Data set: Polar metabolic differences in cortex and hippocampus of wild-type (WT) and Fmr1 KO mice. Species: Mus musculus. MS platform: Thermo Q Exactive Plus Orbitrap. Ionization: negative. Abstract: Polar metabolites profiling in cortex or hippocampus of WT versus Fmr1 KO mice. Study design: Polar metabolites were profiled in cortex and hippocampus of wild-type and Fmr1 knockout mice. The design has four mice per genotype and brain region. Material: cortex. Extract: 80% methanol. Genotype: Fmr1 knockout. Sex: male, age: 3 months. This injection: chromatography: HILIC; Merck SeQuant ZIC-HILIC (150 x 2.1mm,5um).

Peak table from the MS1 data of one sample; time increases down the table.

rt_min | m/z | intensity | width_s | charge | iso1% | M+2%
1.64 | 925.476 | 1.6e5 | 15 | - | - | -
1.64 | 271.228 | 1.1e5 | 19 | 1 | 20 | -
1.64 | 945.507 | 7.7e4 | 13 | 2 | 90 | -
1.64 | 910.477 | 7.3e4 | 10 | 2 | 108 | -
1.64 | 521.734 | 7.2e4 | 14 | - | - | -
1.64 | 751.507 | 5.8e4 | 17 | - | - | -
1.64 | 311.654 | 4.5e4 | 19 | - | - | -
1.64 | 620.995 | 4.2e4 | 10 | 3 | 63 | -
1.64 | 727.509 | 4.2e4 | 12 | - | - | -
1.64 | 237.089 | 3.3e4 | 13 | - | - | -
1.64 | 255.246 | 3.7e4 | 19 | - | - | -
1.66 | 522.237 | 1.2e5 | 20 | 1 | 21 | -
1.66 | 279.233 | 8.0e4 | 30 | - | - | -
1.66 | 236.105 | 5.8e4 | 26 | - | - | -
1.66 | 242.220 | 3.9e4 | 25 | - | - | -
1.66 | 220.178 | 3.5e4 | 44 | - | - | -
1.66 | 267.197 | 3.1e4 | 15 | - | - | -
1.67 | 248.080 | 1.3e5 | 12 | 2 | 33 | -
1.67 | 228.205 | 9.6e4 | 19 | - | - | -
1.67 | 620.661 | 4.5e4 | 13 | - | - | -
1.69 | 213.186 | 1.6e5 | 17 | - | - | -
1.69 | 568.268 | 1.2e5 | 23 | - | - | -
1.69 | 928.469 | 1.1e5 | 13 | 2 | 103 | -
1.69 | 279.197 | 1.1e5 | 11 | 1 | 16 | -
1.69 | 597.305 | 9.4e4 | 22 | 1 | 34 | -
1.69 | 736.357 | 7.9e4 | 13 | - | - | -
1.69 | 739.510 | 7.8e4 | 32 | - | - | -
1.69 | 737.025 | 6.2e4 | 13 | - | - | -
1.69 | 960.029 | 4.7e4 | 6 | - | - | -
1.69 | 713.494 | 4.6e4 | 20 | - | - | -
1.69 | 522.284 | 4.4e4 | 28 | - | - | -
1.69 | 243.196 | 4.2e4 | 17 | - | - | -
1.69 | 165.018 | 3.6e4 | 9 | - | - | -
1.69 | 283.147 | 3.1e4 | 10 | - | - | -
1.69 | 335.223 | 7.2e4 | 12 | - | - | -
1.69 | 319.228 | 5.7e4 | 17 | - | - | -
1.71 | 925.978 | 1.5e5 | 13 | 2 | 75 | -
1.71 | 722.015 | 7.5e4 | 16 | - | - | -
1.71 | 225.186 | 3.8e4 | 16 | - | - | -
1.72 | 236.096 | 2.3e5 | 8 | 1 | 10 | 7
